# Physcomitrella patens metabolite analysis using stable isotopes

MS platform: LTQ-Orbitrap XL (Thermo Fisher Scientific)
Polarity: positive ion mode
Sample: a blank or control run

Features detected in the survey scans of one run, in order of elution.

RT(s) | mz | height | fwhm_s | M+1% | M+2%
384 | 280.051 | 1.6e4 | 12 | - | -
387 | 525.166 | 3.5e4 | 7 | 42 | -
387 | 487.166 | 3.3e4 | 12 | - | -
387 | 1215.943 | 2.4e4 | 7 | - | -
387 | 558.088 | 2.3e4 | 14 | 15 | -
387 | 451.110 | 2.2e4 | 9 | - | -
387 | 1225.875 | 2.1e4 | 7 | - | -
387 | 275.993 | 2.0e4 | 14 | - | -
387 | 567.151 | 1.7e4 | 9 | - | -
387 | 251.076 | 1.7e4 | 12 | - | -
387 | 394.040 | 1.6e4 | 14 | - | -
387 | 1049.339 | 1.6e4 | 7 | - | -
387 | 1206.436 | 1.6e4 | 9 | - | -
387 | 441.100 | 1.5e4 | 12 | - | -
387 | 221.536 | 1.4e4 | 14 | 21 | -
387 | 191.039 | 1.4e4 | 12 | - | -
387 | 622.168 | 1.3e4 | 9 | - | -
387 | 271.081 | 1.3e4 | 12 | - | -
387 | 385.092 | 1.3e4 | 12 | - | -
387 | 279.048 | 1.2e4 | 14 | - | -
387 | 490.177 | 9.7e3 | 9 | - | -
387 | 181.071 | 9.7e3 | 9 | - | -
387 | 738.655 | 9.5e3 | 9 | - | -
387 | 372.081 | 8.7e3 | 14 | - | -
387 | 188.636 | 7.0e3 | 12 | - | -
387 | 188.621 | 6.8e3 | 12 | - | -
387 | 405.098 | 6.6e3 | 11 | - | -
387 | 188.629 | 6.4e3 | 19 | - | -
387 | 188.624 | 5.5e3 | 17 | - | -
387 | 457.077 | 5.5e3 | 17 | - | -
387 | 188.618 | 5.2e3 | 17 | - | -
387 | 529.134 | 5.1e3 | 9 | - | -
387 | 440.045 | 5.0e3 | 12 | - | -
387 | 374.166 | 5.0e3 | 12 | - | -
387 | 188.642 | 4.9e3 | 17 | - | -
387 | 188.645 | 4.9e3 | 24 | - | -
387 | 204.562 | 4.6e3 | 12 | - | -
387 | 578.964 | 4.5e3 | 14 | - | -
387 | 188.652 | 4.1e3 | 11 | - | -
387 | 145.046 | 3.5e3 | 14 | - | -
389 | 704.213 | 3.4e4 | 9 | 54 | -
389 | 360.135 | 3.1e4 | 12 | - | -
389 | 783.217 | 3.1e4 | 12 | 23 | -
389 | 277.092 | 3.1e4 | 12 | - | -
389 | 220.539 | 3.0e4 | 14 | 19 | -
389 | 387.088 | 2.6e4 | 14 | - | -
389 | 736.156 | 2.3e4 | 12 | 33 | -
389 | 540.144 | 2.1e4 | 9 | 33 | -
389 | 1051.314 | 1.8e4 | 9 | - | -
389 | 360.122 | 1.6e4 | 14 | - | -
389 | 459.111 | 1.5e4 | 14 | - | -
389 | 343.115 | 1.3e4 | 9 | - | -
389 | 360.179 | 1.2e4 | 11 | - | -
389 | 242.049 | 1.2e4 | 12 | - | -
389 | 276.016 | 1.1e4 | 14 | - | -
389 | 723.196 | 1.0e4 | 9 | - | -
389 | 241.052 | 1.0e4 | 14 | - | -
389 | 729.204 | 1.0e4 | 9 | - | -
389 | 286.113 | 9.5e3 | 9 | - | -
389 | 325.100 | 8.9e3 | 9 | - | -
389 | 438.046 | 8.3e3 | 19 | - | -
389 | 534.070 | 8.3e3 | 14 | - | -
389 | 197.665 | 6.8e3 | 75 | - | -
389 | 289.086 | 6.6e3 | 7 | - | -
389 | 413.087 | 6.6e3 | 9 | - | -
389 | 188.627 | 6.3e3 | 17 | - | -
389 | 551.140 | 6.1e3 | 14 | - | -
389 | 188.632 | 6.1e3 | 19 | - | -
389 | 188.614 | 5.9e3 | 14 | - | -
389 | 176.922 | 5.8e3 | 12 | - | -
389 | 188.646 | 5.7e3 | 12 | - | -
389 | 188.639 | 5.3e3 | 17 | - | -
389 | 197.661 | 5.2e3 | 24 | - | -
389 | 433.093 | 5.2e3 | 12 | - | -
389 | 479.117 | 5.2e3 | 14 | - | -
389 | 188.611 | 5.1e3 | 14 | - | -
389 | 188.649 | 5.1e3 | 17 | - | -
389 | 188.616 | 5.0e3 | 22 | - | -
389 | 492.023 | 4.8e3 | 19 | - | -
389 | 387.040 | 4.5e3 | 12 | - | -
389 | 204.064 | 4.3e3 | 12 | - | -
389 | 188.607 | 4.2e3 | 19 | - | -
389 | 411.099 | 3.8e3 | 14 | - | -
391 | 218.541 | 2.9e4 | 14 | 40 | -
391 | 238.092 | 1.3e4 | 14 | - | -
391 | 580.094 | 1.1e4 | 17 | - | -
391 | 427.076 | 7.9e3 | 17 | - | -
391 | 148.097 | 6.6e3 | 12 | - | -
391 | 188.631 | 4.4e3 | 80 | - | -
391 | 188.634 | 3.7e3 | 22 | - | -
391 | 188.640 | 3.4e3 | 24 | - | -
394 | 402.161 | 6.6e3 | 17 | - | -
394 | 187.108 | 5.8e3 | 9 | - | -
396 | 315.129 | 3.3e4 | 8 | - | -
396 | 332.155 | 1.6e4 | 10 | - | -
396 | 222.097 | 6.7e3 | 10 | - | -
398 | 593.192 | 6.3e3 | 10 | - | -
398 | 150.014 | 4.1e3 | 26 | - | -
398 | 465.127 | 3.8e3 | 20 | - | -
401 | 291.988 | 3.3e4 | 10 | - | -
401 | 292.995 | 2.1e4 | 10 | - | -
401 | 260.975 | 2.1e4 | 38 | - | -
401 | 165.025 | 1.8e4 | 10 | - | -
401 | 204.985 | 1.8e4 | 26 | - | -
401 | 210.097 | 1.7e4 | 10 | - | -
401 | 112.018 | 1.6e4 | 10 | - | -
401 | 384.017 | 1.3e4 | 8 | - | -
401 | 334.022 | 1.3e4 | 10 | - | -
401 | 303.884 | 1.2e4 | 10 | - | -
401 | 333.014 | 9.2e3 | 10 | - | -
401 | 194.941 | 5.9e3 | 28 | - | -
401 | 274.007 | 5.7e3 | 52 | - | -
401 | 232.973 | 5.5e3 | 33 | - | -
401 | 100.510 | 5.2e3 | 20 | - | -
401 | 234.985 | 4.8e3 | 38 | - | -
401 | 251.050 | 4.8e3 | 21 | - | -
401 | 282.963 | 4.5e3 | 26 | - | -
401 | 234.959 | 3.5e3 | 21 | - | -
401 | 136.953 | 3.4e3 | 23 | - | -
401 | 110.522 | 3.1e3 | 18 | - | -
404 | 209.024 | 1.3e4 | 28 | - | -
404 | 270.118 | 7.9e3 | 21 | - | -
404 | 224.076 | 5.0e3 | 28 | - | -
404 | 207.985 | 3.1e3 | 26 | - | -
404 | 130.086 | 2.9e3 | 10 | - | -
404 | 189.958 | 2.8e3 | 31 | - | -
406 | 242.087 | 2.0e4 | 23 | - | -
406 | 146.937 | 4.2e3 | 28 | - | -
406 | 228.034 | 3.4e3 | 21 | - | -
406 | 251.054 | 2.8e3 | 25 | - | -
406 | 225.061 | 2.8e3 | 53 | - | -
409 | 227.035 | 3.6e4 | 28 | - | -
409 | 245.045 | 1.0e4 | 28 | - | -
409 | 263.087 | 8.5e3 | 8 | - | -
409 | 254.009 | 4.1e3 | 21 | - | -
411 | 694.204 | 2.7e4 | 15 | 26 | -
411 | 237.977 | 2.0e4 | 23 | - | -
411 | 178.027 | 2.0e4 | 28 | - | -
411 | 677.177 | 2.0e4 | 15 | 23 | -
411 | 196.038 | 5.7e3 | 28 | - | -
411 | 232.987 | 5.3e3 | 15 | - | -
411 | 659.166 | 4.6e3 | 10 | - | -
411 | 443.215 | 2.8e3 | 25 | - | -
411 | 229.032 | 2.7e3 | 13 | - | -
414 | 268.061 | 2.4e4 | 28 | - | -
414 | 238.038 | 2.4e4 | 10 | - | -
414 | 193.071 | 1.8e4 | 10 | - | -
414 | 176.032 | 1.6e4 | 28 | - | -
414 | 118.943 | 1.6e4 | 28 | - | -
414 | 228.108 | 8.3e3 | 10 | - | -
414 | 181.011 | 7.8e3 | 28 | - | -
414 | 255.988 | 6.8e3 | 26 | - | -
414 | 304.892 | 6.3e3 | 33 | - | -
414 | 206.022 | 3.7e3 | 35 | - | -
414 | 253.954 | 3.7e3 | 21 | - | -
414 | 473.150 | 3.5e3 | 10 | - | -
414 | 730.088 | 2.8e3 | 10 | - | -
417 | 212.113 | 2.1e4 | 10 | - | -
417 | 163.060 | 1.8e4 | 13 | - | -
417 | 219.948 | 1.4e4 | 35 | - | -
417 | 455.140 | 7.5e3 | 13 | - | -
417 | 198.097 | 6.3e3 | 10 | - | -
417 | 240.144 | 5.9e3 | 10 | - | -
417 | 147.065 | 5.2e3 | 15 | - | -
417 | 129.055 | 3.1e3 | 10 | - | -
417 | 209.006 | 3.0e3 | 35 | - | -
417 | 207.968 | 2.8e3 | 33 | - | -
419 | 256.082 | 3.3e4 | 10 | - | -
419 | 160.097 | 2.6e4 | 8 | - | -
419 | 662.214 | 2.3e4 | 8 | - | -
419 | 230.946 | 2.1e4 | 42 | 25 | -
419 | 146.045 | 1.9e4 | 8 | - | -
419 | 323.097 | 1.5e4 | 10 | - | -
419 | 192.050 | 1.5e4 | 10 | - | -
419 | 522.203 | 1.3e4 | 10 | - | -
419 | 330.139 | 9.1e3 | 10 | - | -
419 | 299.134 | 3.8e3 | 13 | - | -
419 | 271.973 | 3.4e3 | 31 | - | -
422 | 177.956 | 3.4e4 | 17 | - | -
422 | 322.970 | 2.8e4 | 10 | - | -
422 | 293.008 | 2.1e4 | 10 | - | -
422 | 136.004 | 1.5e4 | 10 | - | -
422 | 184.977 | 1.5e4 | 10 | - | -
422 | 277.936 | 1.4e4 | 10 | - | -
422 | 128.018 | 1.1e4 | 17 | - | -
422 | 237.959 | 8.1e3 | 22 | - | -
422 | 204.967 | 7.7e3 | 17 | - | -
422 | 234.953 | 7.6e3 | 10 | - | -
422 | 277.972 | 6.7e3 | 17 | - | -
422 | 176.972 | 5.7e3 | 20 | - | -
422 | 227.979 | 5.4e3 | 22 | - | -
422 | 187.957 | 4.5e3 | 38 | - | -
422 | 318.962 | 4.4e3 | 12 | - | -
422 | 578.765 | 4.2e3 | 22 | - | -
422 | 246.019 | 3.4e3 | 12 | - | -
422 | 151.112 | 3.2e3 | 323 | - | -
422 | 282.999 | 3.1e3 | 22 | - | -
422 | 228.986 | 3.1e3 | 26 | - | -
422 | 191.948 | 2.8e3 | 15 | - | -
424 | 279.970 | 3.5e4 | 12 | - | -
